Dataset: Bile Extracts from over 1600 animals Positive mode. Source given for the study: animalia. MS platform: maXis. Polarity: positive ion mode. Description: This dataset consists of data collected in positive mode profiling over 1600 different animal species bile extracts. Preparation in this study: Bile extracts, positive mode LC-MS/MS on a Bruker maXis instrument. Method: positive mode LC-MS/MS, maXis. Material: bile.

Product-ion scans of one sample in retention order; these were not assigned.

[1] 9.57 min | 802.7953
idx	mass	Int. (%)
1	147.9994	9
2	158.9629	29
3	159.9659	6
4	200.9516	28
5	216.9272	8
6	226.9518	100
7	254.9982	5
8	270.9748	15
9	277.1932	5
10	294.9011	6
11	294.9344	13
12	296.9881	5
13	315.0810	5
14	329.0003	6
15	336.9169	6
16	362.9170	19
17	362.9580	5
18	392.8797	6
19	484.2497	5
20	768.5156	5

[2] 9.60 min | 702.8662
idx	mass	Int. (%)
1	135.0052	5
2	158.9662	22
3	200.9542	10
4	226.9501	100
5	294.9393	9
6	362.9329	6
7	363.9258	3

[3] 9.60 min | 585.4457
idx	mass	Int. (%)
1	106.9534	5
2	120.9881	4
3	122.9935	5
4	158.9656	6
5	162.0510	7
6	176.0380	5
7	176.0697	11
8	177.0179	5
9	184.8910	6
10	189.0117	4
11	200.9520	6
12	216.9261	4
13	226.9522	10
14	242.9195	4
15	243.9408	4
16	245.0018	6
17	252.8705	6
18	312.8254	4
19	347.2785	6
20	501.3911	4
21	511.3763	4
22	529.3127	5
23	529.3717	13
24	530.3479	5
25	530.3829	6
26	541.3809	4
27	583.4695	7
28	585.4454	100

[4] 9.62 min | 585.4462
idx	mass	Int. (%)
1	135.0016	12
2	158.9485	5
3	158.9726	9
4	159.9652	6
5	175.0315	7
6	177.0734	5
7	184.8859	7
8	200.9461	9
9	213.0139	6
10	216.9207	6
11	226.9536	16
12	244.2058	6
13	244.9748	11
14	275.0424	6
15	315.2022	7
16	331.2361	6
17	583.0505	6
18	585.4520	100

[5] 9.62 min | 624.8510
idx	mass	Int. (%)
1	158.9618	14
2	159.9715	3
3	200.9506	4
4	216.9212	22
5	218.9231	7
6	226.9505	25
7	289.9274	3
8	294.9424	4
9	351.9605	4
10	352.8934	4
11	455.9868	7
12	457.9525	3
13	475.9807	5
14	477.9888	8
15	539.9397	3
16	540.0040	13
17	558.0051	3
18	621.8923	6
19	622.0287	100
20	623.0336	18

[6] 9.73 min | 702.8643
idx	mass	Int. (%)
1	158.9617	15
2	159.9653	3
3	200.9399	3
4	216.9214	4
5	226.9520	100
6	294.9388	8
7	362.9130	10

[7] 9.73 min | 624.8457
idx	mass	Int. (%)
1	158.9657	34
2	190.9253	5
3	200.9500	15
4	216.9231	50
5	217.9293	5
6	218.9207	18
7	226.8673	5
8	226.9500	34
9	227.9610	6
10	284.9907	4
11	289.9516	8
12	309.9490	5
13	331.9450	10
14	340.3495	4
15	393.9701	5
16	395.9607	4
17	412.9315	4
18	455.9747	4
19	475.9978	5
20	477.9658	11
21	494.0118	5
22	540.0008	18
23	558.0077	6
24	621.7415	4
25	621.8643	4
26	622.0299	100
27	623.0289	36
28	623.3426	4

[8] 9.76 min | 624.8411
idx	mass	Int. (%)
1	141.1216	4
2	158.9598	12
3	200.9547	7
4	213.9874	3
5	216.9243	30
6	218.9172	5
7	222.9652	4
8	226.9189	5
9	226.9492	30
10	254.1308	3
11	284.9106	4
12	285.9528	5
13	311.3003	4
14	341.3545	5
15	352.8764	4
16	414.9606	4
17	415.9712	5
18	455.9925	5
19	457.9935	3
20	475.9825	4
21	476.0058	4
22	477.9483	5
23	477.9930	11
24	540.0055	20
25	541.0114	3
26	555.4376	5
27	557.9673	3
28	558.0057	4
29	559.0176	3
30	621.8538	4
31	622.0266	100
32	623.0331	25

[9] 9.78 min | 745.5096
idx	mass	Int. (%)
1	111.1123	6
2	117.0919	5
3	134.9817	6
4	135.0078	24
5	158.9688	7
6	200.9516	100
7	216.9023	5
8	216.9257	11
9	226.8972	5
10	226.9549	27
11	260.9476	6
12	265.9599	6
13	270.9766	25
14	276.9840	6
15	325.1471	5
16	336.9289	20
17	338.9361	7
18	574.5084	5
19	606.4590	5
20	607.4822	7
21	608.4573	5
22	679.4988	6
23	685.4156	8
24	685.4598	7
25	686.4715	5

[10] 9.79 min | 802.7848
idx	mass	Int. (%)
1	138.1084	7
2	146.9824	5
3	153.0309	8
4	158.9721	16
5	200.9555	20
6	226.9121	12
7	226.9495	100
8	227.9344	6
9	260.9037	6
10	260.9602	13
11	294.9372	18
12	310.2997	6
13	311.1756	6
14	325.0011	6
15	328.9407	5
16	336.9226	12
17	336.9955	5
18	362.9088	7
19	392.8939	8
20	394.8905	13
21	430.9200	11
22	685.3621	5
23	685.4141	8

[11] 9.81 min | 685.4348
idx	mass	Int. (%)
1	685.1498	1
2	685.4351	100

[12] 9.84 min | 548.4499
idx	mass	Int. (%)
1	121.0999	4
2	158.9691	10
3	172.0679	5
4	216.9261	10
5	218.9195	6
6	226.9541	8
7	264.2671	40
8	265.2651	13
9	275.0905	4
10	298.3438	6
11	545.3978	4
12	548.4466	100

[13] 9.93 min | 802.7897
idx	mass	Int. (%)
1	135.0047	10
2	139.0840	4
3	158.9641	21
4	184.8778	4
5	200.8652	4
6	200.9549	11
7	216.9218	16
8	226.9518	100
9	227.9517	9
10	228.9415	4
11	270.9748	7
12	294.9301	7
13	310.8911	4
14	325.2094	8
15	326.2294	4
16	342.9097	4
17	359.0636	5
18	362.9314	5
19	392.8980	5
20	394.8848	6
21	430.9279	4
22	432.9751	4
23	462.8656	7
24	485.2438	4
25	596.8174	4

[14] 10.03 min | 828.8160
idx	mass	Int. (%)
1	135.0083	7
2	150.9746	5
3	158.9664	10
4	165.1265	5
5	200.9452	5
6	216.9237	40
7	218.9206	31
8	226.9530	100
9	284.9089	5
10	291.1983	6
11	292.9590	5
12	294.9407	5
13	298.0257	5
14	352.8946	10
15	354.8994	5
16	362.9175	12
17	420.8883	16
18	421.3235	5
19	421.8971	8
20	422.8974	6
21	488.8758	6
22	498.8975	6
23	556.8502	5
24	559.5139	6
25	575.5175	5
26	826.5067	5
27	826.7433	8

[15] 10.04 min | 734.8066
idx	mass	Int. (%)
1	135.0066	7
2	148.9913	5
3	158.9096	5
4	158.9670	34
5	160.9718	5
6	184.0797	6
7	200.9518	27
8	226.9547	100
9	256.9137	6
10	270.9697	17
11	294.9522	10
12	362.9084	10
13	430.9237	7
14	463.2775	5
15	531.4526	5
16	731.6357	6
17	732.5309	5

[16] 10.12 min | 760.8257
idx	mass	Int. (%)
1	134.0223	4
2	135.0107	7
3	148.9388	4
4	158.9694	15
5	184.0793	5
6	200.9559	19
7	216.9261	31
8	218.9149	9
9	225.1255	5
10	226.9511	100
11	294.9431	10
12	311.0151	5
13	338.8947	4
14	343.0114	4
15	352.8994	18
16	354.8875	7
17	362.9254	6
18	420.8885	4
19	421.9020	4
20	422.8295	4
21	422.8796	5
22	422.9707	4
23	437.1869	5
24	459.9211	4
25	529.4427	4
26	707.1846	4

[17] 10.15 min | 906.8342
idx	mass	Int. (%)
1	158.9619	11
2	163.0292	3
3	226.8915	3
4	226.9524	100
5	227.9562	8
6	245.0093	3
7	292.9528	4
8	294.9328	21
9	352.9002	5
10	360.3215	3
11	362.9316	35
12	364.9357	3
13	430.9115	28
14	431.9339	4
15	472.9024	7
16	498.9002	4
17	499.8878	4
18	634.4849	3
19	848.9587	3

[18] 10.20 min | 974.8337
idx	mass	Int. (%)
1	142.0380	6
2	153.0895	5
3	158.9579	19
4	216.9276	11
5	218.9194	6
6	226.9015	7
7	226.9506	100
8	227.9607	9
9	270.9768	9
10	294.9384	14
11	310.9382	5
12	352.9011	6
13	362.8806	9
14	362.9250	45
15	363.9256	6
16	365.0535	7
17	430.9137	66
18	432.9149	7
19	439.8789	8
20	444.9352	8
21	498.8900	14
22	514.0449	6
23	566.8837	17
24	594.9147	6
25	634.8657	10
26	702.8163	8
27	770.8306	7
28	779.6747	6

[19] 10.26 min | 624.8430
idx	mass	Int. (%)
1	158.9681	27
2	176.0508	4
3	184.8886	5
4	186.0150	5
5	200.9524	9
6	216.9248	41
7	218.9192	15
8	226.9526	62
9	227.9546	5
10	243.9244	4
11	268.9346	4
12	284.9500	4
13	294.9493	5
14	320.2929	4
15	333.9233	5
16	340.3505	6
17	352.8851	4
18	352.9280	4
19	354.8575	4
20	357.9422	4
21	373.9177	5
22	391.1402	4
23	413.9742	6
24	415.9606	5
25	422.9641	4
26	455.9756	6
27	458.9679	4
28	477.9984	9
29	478.9896	5
30	540.0010	15
31	557.9995	13
32	621.8423	5
33	622.0303	100
34	623.0236	29

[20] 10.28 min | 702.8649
idx	mass	Int. (%)
1	158.9656	32
2	226.9521	100
3	227.9595	6
4	294.9379	8
5	362.9278	14
6	430.8801	4
7	430.9102	4

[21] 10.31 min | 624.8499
idx	mass	Int. (%)
1	135.0063	5
2	158.9644	42
3	176.0534	8
4	200.9533	21
5	216.9246	28
6	217.0905	9
7	218.9142	16
8	226.9504	64
9	245.9448	6
10	270.9832	11
11	280.8633	5
12	313.3102	5
13	327.9674	5
14	340.3397	7
15	351.9687	6
16	352.9448	8
17	383.9675	5
18	401.0069	5
19	415.9858	7
20	455.9852	6
21	475.9923	8
22	477.9925	12
23	540.0070	23
24	558.0127	12
25	622.0267	100
26	622.9890	11
27	623.0358	38

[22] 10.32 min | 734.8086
idx	mass	Int. (%)
1	132.9852	5
2	134.9994	11
3	158.9642	18
4	200.9540	19
5	216.9206	7
6	226.9512	100
7	255.9763	7
8	256.9628	6
9	294.9418	9
10	362.9197	6
11	363.1593	6
12	566.8542	4

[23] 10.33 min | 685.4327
idx	mass	Int. (%)
1	132.0907	6
2	158.9632	10
3	216.9212	18
4	222.9764	5
5	226.9199	7
6	226.9519	25
7	243.9423	8
8	270.9853	6
9	276.9474	5
10	294.0006	5
11	412.8491	7
12	664.5992	6
13	683.4941	6
14	683.6331	7
15	685.4311	100

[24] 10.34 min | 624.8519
idx	mass	Int. (%)
1	158.9672	13
2	177.0065	3
3	200.9559	8
4	211.0458	3
5	216.9245	20
6	218.9235	8
7	225.9976	3
8	226.9498	37
9	245.9341	5
10	285.8116	3
11	328.8928	3
12	331.0013	3
13	331.9572	6
14	351.9478	3
15	352.9163	3
16	358.3658	3
17	361.1206	3
18	393.9674	7
19	411.9865	3
20	413.9843	3
21	415.9750	5
22	455.9903	7
23	476.0137	3
24	477.9565	6
25	539.9998	14
26	557.9700	5
27	558.0146	6
28	622.0295	100
29	622.9829	7
30	623.0450	17

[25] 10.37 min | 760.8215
idx	mass	Int. (%)
1	135.0000	9
2	158.9620	24
3	169.0522	6
4	200.9547	24
5	216.9234	46
6	218.9167	23
7	226.9504	100
8	227.9492	6
9	256.9385	5
10	260.9048	5
11	265.9556	6
12	270.9803	13
13	284.8878	7
14	286.9301	5
15	294.9341	8
16	343.2309	5
17	352.8729	10
18	352.8971	12
19	354.8986	5
20	362.9221	7
21	420.8795	6
22	757.4727	6

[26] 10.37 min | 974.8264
idx	mass	Int. (%)
1	158.9490	4
2	158.9674	12
3	195.0446	3
4	200.9540	4
5	216.9113	4
6	226.9531	100
7	227.9568	6
8	270.9789	4
9	294.9392	12
10	297.9846	3
11	332.9619	5
12	354.8825	3
13	362.9256	43
14	363.9321	7
15	391.0235	4
16	420.8788	4
17	427.8950	3
18	430.9131	40
19	440.9195	4
20	475.8586	3
21	498.8761	8
22	499.0121	4
23	499.8866	4
24	566.8694	7
25	630.5759	4
26	634.8655	6
27	634.9193	4
28	635.4865	3
29	704.6134	7

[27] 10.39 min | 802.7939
idx	mass	Int. (%)
1	135.0109	4
2	158.9674	12
3	200.9584	17
4	226.8972	6
5	226.9530	100
6	227.9626	5
7	265.2670	4
8	272.0485	5
9	284.9944	5
10	294.9428	12
11	324.8831	7
12	326.8985	5
13	336.9280	4
14	342.9068	9
15	362.9261	14
16	394.8644	4
17	430.9095	7
18	496.8286	4
19	544.9778	4
20	799.5757	4

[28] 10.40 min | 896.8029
idx	mass	Int. (%)
1	135.0021	6
2	158.9698	25
3	200.9508	20
4	216.9234	40
5	218.9274	8
6	226.9528	100
7	227.9561	7
8	270.9879	12
9	276.9558	5
10	284.9148	7
11	292.9549	6
12	294.9324	7
13	322.9764	5
14	336.9250	7
15	352.8904	18
16	354.8860	10
17	362.9012	8
18	420.8874	12
19	422.8752	8
20	430.8946	12
21	488.8754	5
22	503.0195	5
23	532.9421	5
24	540.8881	6
25	713.4509	6

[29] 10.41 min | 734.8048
idx	mass	Int. (%)
1	132.9848	7
2	135.0079	13
3	158.9661	39
4	191.0334	5
5	200.9549	12
6	226.9536	100
7	227.9577	7
8	254.9399	7
9	256.9601	6
10	269.9936	6
11	270.9402	6
12	270.9865	8
13	294.9457	12
14	315.2307	5
15	324.8732	7
16	324.9115	6
17	330.8546	5
18	364.9028	5
19	393.9410	5
20	430.9131	10
21	492.9364	6
22	498.8614	5
23	509.9014	6
24	691.5284	7

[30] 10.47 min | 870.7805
idx	mass	Int. (%)
1	120.0028	4
2	124.0746	4
3	135.0031	4
4	158.9603	14
5	200.9486	14
6	216.9252	6
7	226.9013	10
8	226.9532	100
9	243.9332	6
10	260.9411	7
11	268.9447	5
12	270.9761	14
13	294.9380	15
14	326.8988	5
15	330.0126	5
16	336.9361	5
17	341.2006	5
18	352.8929	5
19	362.8572	5
20	362.8933	16
21	362.9270	28
22	363.9218	4
23	395.8911	7
24	404.9121	5
25	430.9077	16
26	462.9683	4
27	528.8564	4
28	532.8990	6
29	737.1783	4
